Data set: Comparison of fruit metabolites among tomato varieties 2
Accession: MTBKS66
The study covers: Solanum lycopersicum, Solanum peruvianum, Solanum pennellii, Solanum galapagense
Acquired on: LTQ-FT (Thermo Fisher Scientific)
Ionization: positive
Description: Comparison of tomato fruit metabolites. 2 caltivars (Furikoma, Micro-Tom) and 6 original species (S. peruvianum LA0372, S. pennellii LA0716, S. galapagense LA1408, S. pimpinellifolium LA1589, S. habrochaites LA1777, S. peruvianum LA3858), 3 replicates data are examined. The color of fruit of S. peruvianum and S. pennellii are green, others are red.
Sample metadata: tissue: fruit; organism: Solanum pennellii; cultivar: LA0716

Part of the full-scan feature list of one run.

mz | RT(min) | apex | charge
381.036 | 38.89 | 2.6e4 | -
779.546 | 38.89 | 1.7e4 | -
818.416 | 39.00 | 1.4e4 | -
836.541 | 39.00 | 1.1e4 | -
380.029 | 39.03 | 3.3e4 | -
783.556 | 39.03 | 2.9e4 | -
142.098 | 39.03 | 2.4e4 | -
782.602 | 39.03 | 1.5e4 | -
731.544 | 39.03 | 1.3e4 | -
918.626 | 39.03 | 1.3e4 | -
778.542 | 39.06 | 3.4e4 | -
309.998 | 39.06 | 2.0e4 | -
810.437 | 39.06 | 1.4e4 | -
540.939 | 39.06 | 1.3e4 | -
869.491 | 39.13 | 3.3e4 | -
810.399 | 39.13 | 3.2e4 | 2
382.030 | 39.13 | 2.0e4 | -
610.213 | 39.13 | 1.1e4 | -
744.556 | 39.16 | 1.2e4 | -
266.233 | 39.19 | 3.3e4 | -
401.255 | 39.19 | 2.4e4 | -
381.036 | 39.22 | 2.4e4 | -
387.238 | 39.22 | 1.5e4 | -
1101.702 | 39.25 | 5.3e4 | -
475.292 | 39.25 | 1.6e4 | -
473.276 | 39.28 | 2.1e4 | -
491.279 | 39.28 | 1.2e4 | -
781.542 | 39.28 | 1.2e4 | -
491.286 | 39.31 | 7.1e4 | 1
508.312 | 39.31 | 1.9e4 | -
249.206 | 39.34 | 3.2e4 | -
540.603 | 39.34 | 1.5e4 | -
593.514 | 39.34 | 1.3e4 | -
309.998 | 39.37 | 2.0e4 | -
415.229 | 39.37 | 1.8e4 | -
610.296 | 39.37 | 1.6e4 | -
811.401 | 39.37 | 1.3e4 | -
239.212 | 39.37 | 1.3e4 | -
415.233 | 39.40 | 1.0e5 | 1
882.509 | 39.40 | 3.4e4 | -
450.271 | 39.40 | 3.0e4 | -
253.086 | 39.40 | 1.4e4 | -
1041.520 | 39.43 | 2.5e4 | 1
783.592 | 39.43 | 1.7e4 | 1
1125.689 | 39.43 | 1.2e4 | -
236.184 | 39.46 | 8.5e4 | -
331.175 | 39.46 | 1.3e4 | -
654.372 | 39.49 | 1.5e5 | 1
907.531 | 39.49 | 3.7e4 | 1
387.238 | 39.49 | 3.4e4 | -
1245.621 | 39.49 | 3.2e4 | 1
457.274 | 39.49 | 2.9e4 | -
654.357 | 39.49 | 2.1e4 | -
1290.711 | 39.49 | 2.0e4 | -
457.281 | 39.52 | 1.6e5 | 1
377.042 | 39.52 | 9.4e4 | -
949.578 | 39.52 | 6.7e4 | 1
348.090 | 39.52 | 4.2e4 | -
142.098 | 39.52 | 2.5e4 | -
381.036 | 39.52 | 2.5e4 | -
358.663 | 39.52 | 1.5e4 | -
758.573 | 39.52 | 1.5e4 | -
1495.749 | 39.52 | 1.3e4 | -
783.553 | 39.55 | 2.5e4 | -
1128.588 | 39.55 | 1.4e4 | -
266.233 | 39.58 | 3.7e4 | -
1156.680 | 39.58 | 2.3e4 | -
346.090 | 39.60 | 4.5e4 | -
1128.618 | 39.65 | 1.9e4 | -
253.086 | 39.65 | 1.4e4 | -
401.254 | 39.65 | 1.4e4 | -
782.552 | 39.67 | 5.9e4 | -
818.415 | 39.67 | 1.4e4 | -
522.284 | 39.70 | 1.9e4 | -
254.175 | 39.72 | 1.6e4 | -
784.559 | 39.72 | 1.3e4 | -
378.039 | 39.77 | 4.9e4 | -
1120.735 | 39.77 | 1.2e4 | -
917.623 | 39.80 | 2.1e4 | -
236.184 | 39.83 | 8.4e4 | -
540.948 | 39.83 | 8.2e4 | -
811.922 | 39.83 | 3.3e4 | -
783.555 | 39.83 | 3.0e4 | -
308.001 | 39.83 | 2.3e4 | -
812.422 | 39.83 | 1.6e4 | -
607.267 | 39.85 | 1.8e4 | -
659.142 | 39.88 | 3.6e4 | -
338.342 | 39.88 | 2.5e4 | -
454.287 | 39.93 | 9.1e4 | 1
454.300 | 39.96 | 4.1e4 | 1
457.281 | 39.99 | 8.6e4 | 1
1090.635 | 39.99 | 4.5e4 | 1
387.238 | 39.99 | 2.1e4 | -
457.274 | 39.99 | 1.9e4 | -
654.359 | 39.99 | 1.7e4 | -
654.373 | 40.02 | 8.8e4 | 1
949.579 | 40.02 | 1.9e4 | -
311.219 | 40.02 | 1.3e4 | -
311.222 | 40.04 | 8.2e4 | 1
345.097 | 40.04 | 3.3e4 | -
338.342 | 40.10 | 4.1e4 | -
541.283 | 40.13 | 3.3e4 | -
740.525 | 40.13 | 1.3e4 | -
142.098 | 40.16 | 2.2e4 | -
1125.691 | 40.16 | 1.5e4 | -
934.650 | 40.16 | 1.4e4 | -
810.436 | 40.16 | 1.3e4 | -
429.249 | 40.19 | 4.9e4 | -
755.571 | 40.19 | 2.9e4 | -
381.036 | 40.19 | 2.5e4 | -
464.286 | 40.19 | 2.2e4 | -
780.539 | 40.19 | 1.9e4 | -
382.030 | 40.25 | 1.8e4 | -
540.939 | 40.25 | 1.6e4 | -
593.516 | 40.25 | 1.5e4 | -
810.937 | 40.25 | 1.2e4 | -
309.998 | 40.28 | 2.2e4 | -
783.555 | 40.31 | 2.7e4 | -
338.342 | 40.34 | 8.0e4 | 1
378.047 | 40.34 | 1.2e4 | -
379.039 | 40.37 | 9.2e4 | -
609.292 | 40.37 | 3.9e4 | -
540.604 | 40.37 | 1.7e4 | -
487.292 | 40.40 | 2.4e4 | -
308.001 | 40.40 | 2.3e4 | -
733.418 | 40.40 | 2.2e4 | -
142.098 | 40.40 | 2.0e4 | -
668.388 | 40.42 | 1.1e5 | 1
489.307 | 40.42 | 5.2e4 | -
253.086 | 40.42 | 1.2e4 | -
471.289 | 40.45 | 2.9e4 | 1
668.373 | 40.45 | 1.3e4 | -
401.255 | 40.45 | 1.3e4 | -
751.429 | 40.48 | 1.8e4 | -
381.036 | 40.51 | 2.4e4 | -
464.287 | 40.51 | 1.4e4 | -
429.249 | 40.54 | 2.0e4 | -
773.592 | 40.56 | 1.5e4 | -
799.571 | 40.56 | 1.3e4 | -
783.555 | 40.59 | 2.4e4 | -
499.195 | 40.59 | 1.6e4 | -
443.228 | 40.62 | 4.2e4 | -
478.266 | 40.62 | 4.2e4 | -
382.030 | 40.62 | 2.1e4 | -
338.343 | 40.65 | 1.1e5 | -
798.568 | 40.65 | 2.6e4 | -
782.541 | 40.74 | 3.2e4 | -
470.358 | 40.74 | 1.7e4 | -
867.476 | 40.77 | 1.7e4 | -
756.574 | 40.77 | 1.4e4 | -
420.320 | 40.77 | 1.3e4 | -
705.424 | 40.77 | 1.2e4 | -
266.233 | 40.79 | 3.1e4 | -
309.998 | 40.79 | 2.3e4 | -
487.292 | 40.85 | 1.7e4 | -
505.302 | 40.88 | 3.3e4 | 1
610.296 | 40.88 | 1.3e4 | -
918.627 | 40.88 | 1.2e4 | -
489.307 | 40.90 | 3.0e4 | -
740.526 | 40.90 | 1.2e4 | -
378.039 | 40.93 | 5.3e4 | -
236.184 | 41.05 | 8.9e4 | -
1118.730 | 41.05 | 4.8e4 | -
471.289 | 41.05 | 3.9e4 | 1
266.233 | 41.05 | 3.4e4 | -
309.998 | 41.05 | 2.3e4 | -
668.373 | 41.05 | 1.8e4 | -
673.343 | 41.05 | 1.7e4 | -
1103.709 | 41.05 | 1.6e4 | -
1432.929 | 41.05 | 1.5e4 | -
668.388 | 41.08 | 1.9e5 | 1
977.609 | 41.08 | 9.7e4 | 1
235.179 | 41.08 | 6.3e4 | -
387.238 | 41.08 | 4.3e4 | -
365.670 | 41.08 | 3.0e4 | -
381.036 | 41.08 | 2.5e4 | -
1259.642 | 41.08 | 2.3e4 | 1
1318.745 | 41.08 | 1.9e4 | -
1136.099 | 41.08 | 1.8e4 | 2
689.317 | 41.08 | 1.6e4 | -
836.540 | 41.08 | 1.5e4 | -
311.222 | 41.11 | 3.2e4 | -
249.206 | 41.11 | 2.6e4 | -
480.310 | 41.11 | 1.2e4 | -
239.212 | 41.13 | 1.2e4 | -
359.207 | 41.16 | 3.7e4 | -
1055.538 | 41.19 | 5.1e4 | 1
1114.646 | 41.19 | 3.8e4 | -
308.001 | 41.19 | 2.5e4 | -
1009.470 | 41.19 | 1.9e4 | -
1119.598 | 41.19 | 1.4e4 | -
931.471 | 41.21 | 8.0e4 | 1
464.287 | 41.21 | 5.9e4 | -
915.496 | 41.21 | 4.6e4 | 1
717.220 | 41.21 | 2.8e4 | -
924.558 | 41.21 | 2.7e4 | -
736.145 | 41.21 | 2.3e4 | -
1033.546 | 41.21 | 1.8e4 | 2
824.291 | 41.21 | 1.3e4 | -
485.216 | 41.21 | 1.2e4 | -
429.249 | 41.24 | 1.3e5 | 1
359.119 | 41.24 | 4.8e4 | -
429.244 | 41.24 | 2.0e4 | -
1495.766 | 41.24 | 1.5e4 | -
822.295 | 41.24 | 1.2e4 | -
967.393 | 41.26 | 1.2e5 | 1
447.260 | 41.26 | 2.1e4 | -
734.147 | 41.29 | 2.3e4 | -
967.363 | 41.29 | 1.6e4 | -
236.184 | 41.36 | 8.9e4 | -
266.233 | 41.36 | 2.8e4 | -
309.998 | 41.36 | 2.1e4 | -
142.098 | 41.36 | 1.5e4 | -
1103.708 | 41.36 | 1.3e4 | -
377.043 | 41.39 | 7.5e4 | -
293.212 | 41.41 | 5.8e4 | -
835.537 | 41.41 | 2.6e4 | -
373.187 | 41.46 | 2.6e4 | -
540.939 | 41.46 | 1.3e4 | -
478.266 | 41.52 | 4.9e4 | 1
1136.101 | 41.52 | 1.8e4 | -
471.297 | 41.58 | 1.5e5 | 1
668.388 | 41.58 | 1.4e5 | 1
977.611 | 41.58 | 4.4e4 | 1
689.318 | 41.58 | 1.2e4 | -
471.289 | 41.61 | 2.1e4 | -
935.562 | 41.61 | 1.9e4 | -
668.374 | 41.61 | 1.7e4 | -
373.187 | 41.61 | 1.3e4 | -
365.671 | 41.61 | 1.2e4 | -
924.523 | 41.64 | 2.8e4 | -
359.207 | 41.64 | 2.3e4 | -
443.228 | 41.70 | 7.0e4 | -
338.339 | 41.73 | 4.1e4 | -
443.265 | 41.73 | 2.5e4 | -
419.311 | 41.76 | 1.5e4 | -
782.551 | 41.79 | 4.6e4 | 1
266.233 | 41.79 | 3.0e4 | -
308.001 | 41.79 | 2.1e4 | -
338.346 | 41.79 | 1.7e4 | -
142.098 | 41.79 | 1.4e4 | -
910.517 | 41.82 | 2.1e4 | 1
893.490 | 41.82 | 1.9e4 | -
910.498 | 41.82 | 1.6e4 | -
464.279 | 41.82 | 1.3e4 | -
485.215 | 41.82 | 1.3e4 | -
915.498 | 41.86 | 9.1e4 | 1
931.472 | 41.86 | 7.5e4 | 1
464.287 | 41.86 | 7.1e4 | -
1055.539 | 41.86 | 5.2e4 | 1
924.560 | 41.86 | 3.7e4 | -
429.244 | 41.86 | 3.1e4 | -
689.365 | 41.86 | 1.7e4 | 3
1033.550 | 41.89 | 2.0e4 | 2
309.998 | 41.89 | 1.9e4 | -
1120.735 | 41.93 | 1.2e4 | -
380.034 | 41.96 | 1.6e5 | 1
485.312 | 41.96 | 1.6e4 | -
810.383 | 41.99 | 1.1e4 | -
758.572 | 41.99 | 1.1e4 | -
236.184 | 42.05 | 9.0e4 | -
443.265 | 42.05 | 8.5e4 | 1
478.302 | 42.05 | 3.5e4 | -
783.544 | 42.05 | 1.6e4 | -
1069.552 | 42.05 | 1.5e4 | -
443.258 | 42.05 | 1.4e4 | -
309.998 | 42.08 | 2.2e4 | -
540.939 | 42.08 | 1.3e4 | -
377.042 | 42.11 | 9.5e4 | -
379.040 | 42.11 | 7.2e4 | -
782.588 | 42.11 | 2.2e4 | -
308.001 | 42.15 | 2.4e4 | -
513.210 | 42.15 | 1.8e4 | -
492.274 | 42.15 | 1.1e4 | -
492.281 | 42.18 | 7.0e4 | 1
457.244 | 42.18 | 5.5e4 | -
520.313 | 42.18 | 1.6e4 | -
470.358 | 42.18 | 1.4e4 | -
705.423 | 42.18 | 1.4e4 | -
235.176 | 42.18 | 1.4e4 | -
799.569 | 42.18 | 1.2e4 | -
610.286 | 42.21 | 1.8e5 | -
1125.690 | 42.21 | 2.0e4 | -
551.426 | 42.21 | 1.5e4 | -
818.916 | 42.21 | 1.3e4 | -
1123.643 | 42.21 | 1.2e4 | -
607.266 | 42.21 | 1.2e4 | -
311.222 | 42.24 | 2.8e4 | -
772.589 | 42.24 | 2.8e4 | 1
541.617 | 42.24 | 1.6e4 | -
429.249 | 42.27 | 8.7e4 | 1
464.286 | 42.27 | 3.2e4 | -
1055.538 | 42.27 | 3.2e4 | 1
910.542 | 42.31 | 7.2e4 | 1
420.320 | 42.31 | 2.1e4 | -
1034.048 | 42.31 | 1.3e4 | 2
377.042 | 42.34 | 9.3e4 | -
249.206 | 42.34 | 2.6e4 | -
309.998 | 42.34 | 2.6e4 | -
782.552 | 42.37 | 3.9e4 | -
419.311 | 42.37 | 1.3e4 | -
315.087 | 42.40 | 1.2e4 | -
836.539 | 42.44 | 1.4e4 | -
540.613 | 42.47 | 1.0e5 | -
541.283 | 42.47 | 3.1e4 | -
810.900 | 42.47 | 2.3e4 | 2
339.346 | 42.47 | 1.8e4 | -
717.423 | 42.56 | 2.6e4 | -
540.939 | 42.56 | 1.2e4 | -
611.289 | 42.60 | 3.5e4 | -
783.592 | 42.60 | 1.3e4 | -
682.404 | 42.63 | 2.9e4 | -
540.604 | 42.66 | 1.5e4 | -
1027.593 | 42.66 | 1.2e4 | -
236.184 | 42.70 | 9.1e4 | -
782.589 | 42.70 | 1.8e4 | -
818.415 | 42.70 | 1.3e4 | -
747.521 | 42.76 | 1.2e4 | -
1069.552 | 42.79 | 4.6e4 | 1
943.528 | 42.79 | 2.5e4 | -
952.589 | 42.79 | 2.3e4 | -
311.655 | 42.79 | 1.7e4 | -
1103.706 | 42.79 | 1.6e4 | -
938.573 | 42.82 | 1.1e5 | 1
478.302 | 42.82 | 4.3e4 | -
959.501 | 42.82 | 3.9e4 | -
359.207 | 42.82 | 3.0e4 | -
443.258 | 42.82 | 1.7e4 | -
1040.554 | 42.82 | 1.5e4 | 2
443.265 | 42.85 | 1.4e5 | 1
308.001 | 42.85 | 2.4e4 | -
673.483 | 42.88 | 1.8e4 | -
433.280 | 42.88 | 1.5e4 | -
956.609 | 42.88 | 1.2e4 | -
381.036 | 42.91 | 2.4e4 | -
610.297 | 42.91 | 1.4e4 | -
1104.621 | 42.91 | 1.4e4 | -
541.617 | 42.91 | 1.3e4 | -
496.333 | 42.93 | 8.0e4 | 1
496.348 | 42.93 | 4.3e4 | 1
387.202 | 42.96 | 2.1e4 | -
470.358 | 43.02 | 1.2e4 | -
745.560 | 43.07 | 1.5e4 | -
236.183 | 43.07 | 1.2e4 | -
381.036 | 43.10 | 2.8e4 | -
784.593 | 43.10 | 1.2e4 | -
492.282 | 43.13 | 8.4e4 | -
295.227 | 43.13 | 3.7e4 | -
266.233 | 43.13 | 2.6e4 | -
1083.534 | 43.13 | 1.6e4 | -
607.267 | 43.13 | 1.3e4 | -
497.237 | 43.13 | 1.2e4 | -
1040.555 | 43.15 | 1.9e4 | 2
973.482 | 43.15 | 1.7e4 | -
492.274 | 43.15 | 1.2e4 | -
952.557 | 43.21 | 8.1e4 | 1
311.655 | 43.21 | 2.4e4 | -
461.277 | 43.21 | 2.1e4 | -
838.307 | 43.21 | 1.9e4 | -
959.505 | 43.25 | 1.7e5 | 1
478.303 | 43.25 | 8.7e4 | 1
943.533 | 43.25 | 7.6e4 | 1
1069.555 | 43.25 | 6.9e4 | 1
457.246 | 43.25 | 6.7e4 | 1
952.592 | 43.25 | 6.0e4 | 1
373.224 | 43.25 | 4.7e4 | -
443.272 | 43.25 | 2.2e4 | -
499.232 | 43.25 | 1.8e4 | -
695.451 | 43.25 | 1.8e4 | -
1142.675 | 43.25 | 1.4e4 | -
758.574 | 43.25 | 1.4e4 | -
922.551 | 43.28 | 1.8e4 | -
694.039 | 43.28 | 1.6e4 | -
522.359 | 43.28 | 1.3e4 | -
778.541 | 43.32 | 1.2e4 | -
236.185 | 43.35 | 7.1e4 | -
716.570 | 43.35 | 4.6e4 | 1
330.104 | 43.35 | 3.3e4 | -
266.233 | 43.35 | 2.2e4 | -
382.030 | 43.38 | 1.9e4 | -
682.405 | 43.41 | 3.3e4 | 1
938.382 | 43.41 | 2.3e4 | -
485.312 | 43.44 | 4.4e4 | -
329.108 | 43.44 | 2.4e4 | -
330.106 | 43.47 | 1.4e5 | -
921.546 | 43.47 | 5.3e4 | -
359.207 | 43.47 | 1.9e4 | -
1139.659 | 43.50 | 5.4e4 | -
937.379 | 43.50 | 4.7e4 | -
782.553 | 43.50 | 2.4e4 | -
457.281 | 43.53 | 3.5e4 | -
745.560 | 43.53 | 1.9e4 | -
266.233 | 43.56 | 2.2e4 | -
810.399 | 43.56 | 1.8e4 | -
295.227 | 43.58 | 8.9e4 | -
506.297 | 43.58 | 3.3e4 | -
471.260 | 43.58 | 1.9e4 | -
707.439 | 43.61 | 5.4e4 | -
1140.664 | 43.61 | 3.7e4 | -
742.477 | 43.61 | 3.2e4 | -
